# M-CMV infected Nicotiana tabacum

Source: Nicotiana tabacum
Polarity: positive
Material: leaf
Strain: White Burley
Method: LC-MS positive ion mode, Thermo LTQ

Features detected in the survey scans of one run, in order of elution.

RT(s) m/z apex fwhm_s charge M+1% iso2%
39 654.0 1.4e4 2 - - -
39 584.7 1.4e4 2 - - -
39 821.6 1.4e4 2 - - -
39 984.5 1.3e4 2 - - -
39 668.7 1.3e4 4 - - -
39 675.6 1.3e4 2 - - -
39 983.3 1.3e4 2 - - -
39 603.8 1.2e4 2 - - -
39 586.9 1.2e4 2 - - -
39 835.6 1.2e4 2 - - -
39 831.8 1.2e4 3 - - -
39 663.8 1.2e4 1 - - -
39 579.9 1.2e4 2 - - -
39 430.9 1.1e4 2 - - -
39 847.9 1.1e4 3 - - -
39 844.7 1.1e4 2 - - -
39 979.7 1.1e4 4 - - -
39 380.2 5.3e4 2 - - -
39 222.2 4.9e4 2 - - -
39 263.2 4.3e4 1 - - -
39 902.4 3.1e4 1 - - -
39 369.0 3.0e4 1 - - -
39 910.1 2.6e4 2 - - -
39 357.0 2.5e4 1 - - -
39 807.5 2.4e4 2 - - -
39 942.4 2.4e4 2 1 77 -
39 302.2 2.4e4 2 - - -
39 911.9 2.1e4 3 - - -
39 955.7 2.1e4 1 1 48 -
39 999.5 2.0e4 1 - - -
39 968.7 2.0e4 2 1 51 -
39 878.0 1.9e4 3 - - -
39 856.3 1.9e4 2 - - -
39 606.7 1.9e4 1 - - -
39 905.1 1.7e4 2 - - -
39 997.6 1.7e4 2 1 68 -
39 900.7 1.7e4 3 - - -
39 730.0 1.7e4 3 - - -
39 947.4 1.6e4 2 - - -
39 861.9 1.6e4 2 - - -
39 749.9 1.6e4 3 - - -
39 866.7 1.5e4 2 1 59 -
39 825.9 1.5e4 3 - - -
39 908.8 1.4e4 5 - - -
39 666.7 1.4e4 1 - - -
39 988.8 1.3e4 6 - - -
39 852.8 1.3e4 5 - - -
39 894.6 1.3e4 5 - - -
39 722.8 1.3e4 2 - - -
39 980.8 1.3e4 4 - - -
39 914.1 1.2e4 8 - - -
39 960.9 1.2e4 3 - - -
39 893.8 1.2e4 3 - - -
39 959.3 1.2e4 2 - - -
39 993.6 1.1e4 4 - - -
39 243.2 3.4e4 1 - - -
39 400.4 2.4e4 1 - - -
39 407.2 1.3e4 1 - - -
40 270.1 2.2e4 1 - - -
41 250.1 5.9e4 2 - - -
41 89.0 5.5e4 30 - - -
41 152.1 4.5e4 3 - - -
41 338.4 4.1e4 2 - - -
41 151.1 3.7e4 6 - - -
41 332.2 3.4e4 2 1 24 -
41 249.3 3.4e4 4 - - -
41 356.3 3.2e4 2 - - -
41 251.0 2.6e4 2 - - -
41 412.4 2.6e4 1 1 17 -
41 335.1 1.8e4 2 1 34 -
41 334.1 1.8e4 2 - - -
41 284.0 1.7e4 2 - - -
41 86.0 1.6e4 2 - - -
41 322.0 1.3e4 2 - - -
41 300.2 1.2e4 4 - - -
41 306.3 1.2e4 2 - - -
41 324.0 1.2e4 2 - - -
42 201.3 4.2e4 3 - - -
42 286.1 4.1e4 3 - - -
42 132.1 3.6e4 2 - - -
42 246.2 3.3e4 1 - - -
42 140.1 1.8e4 5 - - -
42 247.3 1.7e4 3 - - -
42 350.1 1.6e4 2 1 21 -
42 337.5 1.5e4 2 - - -
42 248.2 1.5e4 3 - - -
42 114.1 2.7e4 2 - - -
42 195.1 2.2e4 4 - - -
42 325.2 1.9e4 3 1 24 -
42 97.0 1.3e4 4 - - -
42 166.1 6.2e4 2 - - -
42 221.1 1.7e4 3 - - -
42 220.1 1.5e4 3 - - -
42 228.1 1.3e4 3 - - -
42 304.3 1.2e4 2 - - -
42 285.3 1.2e4 4 - - -
42 275.2 1.1e4 2 - - -
43 180.1 6.1e4 3 - - -
43 108.1 1.2e4 12 - - -
43 305.3 1.2e4 2 - - -
43 129.0 5.2e4 3 - - -
43 100.0 4.5e4 2 - - -
43 167.1 3.2e4 25 - - -
43 127.1 2.7e4 7 - - -
43 269.1 1.6e4 2 - - -
43 362.3 1.2e4 2 - - -
44 179.1 5.2e4 2 - - -
44 373.3 4.8e4 3 - - -
44 110.1 4.7e4 3 - - -
44 111.0 4.3e4 3 - - -
44 295.3 2.1e4 2 - - -
44 125.0 2.8e4 4 - - -
44 113.1 2.2e4 16 - - -
44 143.1 2.1e4 27 - - -
44 230.4 1.2e4 4 - - -
45 115.1 3.8e4 11 - - -
45 532.2 1.8e4 2 1 34 -
45 337.1 1.5e4 2 - - -
45 417.0 6.3e4 2 1 17 5
45 234.1 4.9e4 2 - - -
45 222.1 2.6e4 5 - - -
45 255.1 1.8e4 3 - - -
45 235.2 1.8e4 2 - - -
45 394.0 1.3e4 3 - - -
45 849.8 1.2e4 2 1 41 -
45 455.3 1.1e4 4 - - -
46 370.2 4.1e4 2 1 25 -
46 308.1 1.1e4 2 - - -
46 161.1 6.0e4 2 - - -
46 390.3 1.5e4 3 - - -
46 91.9 1.1e4 11 - - -
47 244.2 1.8e4 2 - - -
47 369.4 1.5e4 3 - - -
47 265.3 1.2e4 3 - - -
48 184.1 3.3e4 4 - - -
48 241.5 1.7e4 7 - - -
48 215.1 1.3e4 2 - - -
49 240.1 1.2e4 6 - - -
49 269.2 3.0e4 2 - - -
49 522.2 2.8e4 2 1 24 14
49 543.4 1.3e4 2 1 35 -
50 197.3 2.1e4 4 - - -
50 179.2 6.0e4 2 - - -
50 246.3 3.4e4 3 - - -
50 123.1 1.9e4 5 - - -
50 218.1 1.2e4 5 - - -
51 262.2 1.1e4 2 - - -
51 101.0 4.4e4 30 - - -
51 247.9 4.3e4 5 - - -
51 264.3 4.1e4 2 - - -
51 306.2 3.6e4 2 - - -
51 265.3 1.3e4 3 - - -
51 244.2 4.1e4 2 - - -
51 247.3 3.3e4 2 - - -
51 380.0 2.8e4 2 1 16 9
51 283.1 1.1e4 2 - - -
51 266.1 1.1e4 7 - - -
52 182.1 4.4e4 4 - - -
52 684.2 3.2e4 2 1 22 12
52 190.1 1.8e4 3 - - -
52 162.1 2.7e4 3 - - -
52 206.1 2.6e4 4 - - -
53 256.1 4.6e4 2 - - -
53 249.1 3.2e4 2 1 26 -
53 267.2 2.7e4 2 - - -
53 245.2 1.6e4 4 - - -
53 293.1 1.5e4 2 - - -
53 203.1 2.6e4 4 - - -
53 157.1 2.3e4 7 - - -
53 325.2 1.3e4 3 - - -
53 340.2 3.4e4 3 - - -
53 436.9 1.7e4 4 1 27 9
54 244.3 5.9e4 2 - - -
54 220.1 1.7e4 3 - - -
54 369.1 4.8e4 3 1 23 -
54 271.1 3.6e4 2 - - -
54 208.9 2.8e4 2 - - -
54 414.0 2.2e4 2 1 15 -
54 247.3 1.2e4 3 - - -
54 610.1 1.2e4 3 1 29 -
54 208.1 1.2e4 13 - - -
55 91.0 3.0e4 30 - - -
55 224.2 1.2e4 15 - - -
55 200.1 2.3e4 2 - - -
55 217.1 1.8e4 13 - - -
55 684.2 1.7e4 2 1 38 -
56 88.1 2.9e4 10 - - -
56 263.2 1.6e4 4 - - -
56 395.1 5.8e4 2 - - -
56 341.3 1.1e4 3 - - -
57 396.0 3.9e4 2 1 28 -
57 269.0 2.4e4 2 - - -
57 191.0 2.3e4 2 - - -
57 234.2 2.3e4 3 - - -
58 178.1 1.1e4 12 - - -
58 220.2 4.3e4 2 - - -
58 233.2 2.4e4 2 - - -
58 300.2 1.2e4 3 - - -
59 187.1 2.6e4 4 - - -
59 484.3 1.1e4 2 1 23 13
59 86.0 1.9e4 2 - - -
60 242.1 5.7e4 2 - - -
60 174.1 1.4e4 3 - - -
60 219.2 4.7e4 3 - - -
61 192.2 3.5e4 2 1 22 -
62 189.2 5.5e4 3 - - -
62 194.2 2.5e4 3 - - -
63 363.2 1.5e4 2 1 26 -
63 128.1 1.2e4 3 - - -
63 705.1 1.2e4 4 - - -
63 238.2 1.9e4 4 - - -
63 196.0 1.2e4 13 - - -
64 206.2 3.6e4 3 - - -
64 427.1 3.0e4 3 1 27 -
64 245.1 2.4e4 2 - - -
64 222.0 2.0e4 2 - - -
64 297.0 1.4e4 2 - - -
64 338.2 3.8e4 2 - - -
64 243.0 1.4e4 2 - - -
65 447.8 2.2e4 2 - - -
65 324.1 1.7e4 2 - - -
65 448.2 1.5e4 3 - - -
66 130.1 4.4e4 2 - - -
66 142.1 2.4e4 2 - - -
66 319.2 1.7e4 2 - - -
66 228.1 1.5e4 1 - - -
66 288.2 1.5e4 2 - - -
67 661.8 4.5e4 2 1 36 17
67 226.0 4.2e4 3 1 20 -
67 411.4 2.1e4 6 1 32 10
67 303.5 1.9e4 3 - - -
67 475.8 1.5e4 2 - - -
67 477.0 1.1e4 2 - - -
67 358.2 1.1e4 3 - - -
67 510.1 4.3e4 2 1 40 13
67 430.9 3.7e4 3 1 33 8
67 107.1 3.5e4 3 - - -
67 402.9 2.2e4 3 - - -
67 175.1 2.2e4 3 - - -
67 608.0 1.3e4 2 - - -
67 609.1 1.2e4 2 - - -
67 263.2 2.9e4 2 - - -
67 657.3 1.7e4 1 1 45 23
67 402.1 1.2e4 3 - - -
67 301.5 1.2e4 3 - - -
68 114.1 3.5e4 2 - - -
68 215.2 3.3e4 2 - - -
69 229.2 3.4e4 2 1 23 21
69 119.0 3.3e4 3 - - -
69 356.1 2.9e4 3 - - -
69 357.1 1.8e4 1 - - -
69 344.3 1.3e4 1 - - -
69 106.2 2.5e4 2 - - -
69 247.1 1.3e4 10 - - -
69 286.3 1.2e4 3 - - -
70 195.2 5.9e4 3 - - -
70 132.2 2.9e4 3 - - -
70 591.1 2.4e4 2 1 20 -
70 235.3 1.8e4 8 - - -
70 322.6 1.3e4 2 - - -
70 245.2 1.2e4 3 - - -
70 588.9 5.0e4 2 - - -
70 123.1 4.3e4 2 - - -
70 590.3 2.5e4 2 - - -
70 360.3 2.4e4 3 - - -
70 190.1 2.4e4 2 - - -
72 341.3 2.7e4 2 - - -
72 236.1 2.0e4 6 - - -
72 335.7 1.1e4 6 - - -
73 224.1 2.8e4 6 - - -
73 590.1 1.7e4 1 - - -
73 286.3 1.3e4 3 - - -
73 440.8 3.0e4 6 - - -
74 243.0 1.2e4 3 - - -
74 282.1 1.2e4 2 - - -
75 174.2 1.2e4 5 - - -
75 172.1 3.3e4 4 - - -
75 144.2 2.6e4 3 - - -
75 325.1 1.9e4 5 - - -
75 418.5 1.6e4 2 1 43 -
75 178.1 1.1e4 6 - - -
75 170.1 5.1e4 2 - - -
75 160.2 3.7e4 7 - - -
75 111.0 2.1e4 9 - - -
75 158.3 1.7e4 6 - - -
75 80.3 1.5e4 6 - - -
76 402.4 2.1e4 3 1 15 26
76 193.0 1.6e4 6 - - -
76 352.2 1.6e4 3 1 29 -
76 513.5 1.2e4 2 - - -
76 258.9 2.9e4 3 - - -
76 402.2 2.2e4 3 1 14 25
76 438.0 1.3e4 5 - - -
77 316.2 1.8e4 3 - - -
77 215.1 1.5e4 6 - - -
77 292.2 1.4e4 2 - - -
77 323.4 1.7e4 3 - - -
77 522.0 1.4e4 3 1 29 15
77 235.9 1.2e4 3 - - -
77 341.2 1.8e4 3 - - -
77 237.0 1.5e4 8 - - -
77 344.1 1.2e4 3 - - -
78 227.1 1.9e4 3 - - -
78 229.3 1.1e4 9 - - -
78 340.3 1.9e4 3 - - -
78 245.2 1.6e4 2 - - -
78 339.0 2.1e4 2 - - -
78 209.0 1.4e4 5 - - -
79 439.1 3.1e4 2 1 39 -
79 267.1 2.5e4 2 1 23 -
79 322.0 1.7e4 3 - - -
79 320.4 1.4e4 2 - - -
79 107.0 4.1e4 2 - - -
79 206.1 4.1e4 2 - - -
79 234.0 3.0e4 2 - - -
79 366.0 1.2e4 3 - - -
80 147.9 5.2e4 2 - - -
80 289.3 2.5e4 2 - - -
80 288.1 1.8e4 2 - - -
80 611.2 1.6e4 2 - - -
80 291.1 1.6e4 2 - - -
80 146.3 4.0e4 2 - - -
80 152.1 3.7e4 2 - - -
80 221.2 2.4e4 2 - - -
80 214.2 2.1e4 2 - - -
80 375.4 1.9e4 3 - - -
80 292.1 1.6e4 2 - - -
80 346.2 1.5e4 2 - - -
80 390.1 1.5e4 2 - - -
80 242.2 1.5e4 2 - - -
80 281.1 1.4e4 4 - - -
80 404.0 1.3e4 2 1 32 -
80 251.2 1.1e4 5 - - -
80 274.2 3.8e4 2 - - -
80 249.0 2.3e4 3 - - -
81 269.3 3.3e4 2 - - -
81 459.4 2.1e4 2 - - -
81 461.3 1.5e4 2 - - -
81 317.2 1.4e4 3 - - -
81 238.4 1.3e4 3 - - -
81 266.2 1.3e4 8 - - -
81 370.4 4.9e4 3 - - -
81 416.2 3.4e4 2 - - -
81 121.1 2.8e4 2 - - -
81 211.0 2.2e4 2 - - -
81 477.2 1.9e4 2 1 34 -
81 275.1 1.4e4 3 - - -
81 475.3 1.2e4 4 - - -
82 208.2 2.9e4 2 - - -
82 319.2 2.7e4 3 - - -
82 270.3 2.2e4 3 - - -
82 318.3 1.8e4 2 - - -
82 232.2 1.8e4 2 - - -
82 464.1 1.7e4 2 1 43 -
82 359.3 1.4e4 4 - - -
82 791.1 1.2e4 2 1 59 -
82 189.1 2.6e4 2 - - -
82 389.5 2.2e4 4 1 30 -
82 357.3 1.8e4 2 - - -
82 374.1 1.4e4 2 - - -
82 313.1 1.1e4 2 - - -
82 241.2 1.9e4 13 - - -
82 82.5 1.8e4 3 - - -
82 238.2 1.5e4 4 - - -
82 362.3 1.4e4 3 - - -
82 190.1 1.3e4 4 - - -
82 226.2 1.3e4 2 - - -
82 460.2 1.1e4 3 - - -
83 142.2 2.8e4 2 - - -
83 430.0 2.4e4 2 1 13 -
83 487.9 5.5e4 2 - - -
83 113.0 4.3e4 2 - - -
83 262.0 3.1e4 2 1 31 28
83 177.1 3.0e4 2 - - -
83 511.0 2.4e4 2 - - -
83 491.1 2.2e4 2 - - -
83 375.4 1.8e4 3 - - -
83 578.3 1.7e4 2 1 43 -
83 174.1 1.4e4 6 - - -
83 345.3 1.2e4 2 - - -
83 630.1 1.2e4 2 - - -
83 543.2 1.2e4 2 - - -
83 95.2 1.1e4 3 - - -
83 752.0 1.1e4 2 - - -
84 599.5 5.7e4 5 1 37 10
84 178.2 1.1e4 8 - - -
84 260.2 4.5e4 2 - - -
84 440.6 3.4e4 6 - - -
84 236.1 2.9e4 2 - - -
84 193.1 1.7e4 3 - - -
84 156.1 1.7e4 2 - - -
84 325.1 1.5e4 2 - - -
84 361.3 1.4e4 2 - - -
84 248.1 1.3e4 3 - - -
84 442.1 1.3e4 2 1 19 -
84 441.0 2.5e4 5 - - -
84 233.3 1.3e4 2 - - -
84 259.3 1.1e4 4 - - -
85 261.2 3.8e4 3 - - -
85 499.9 3.4e4 1 - - -
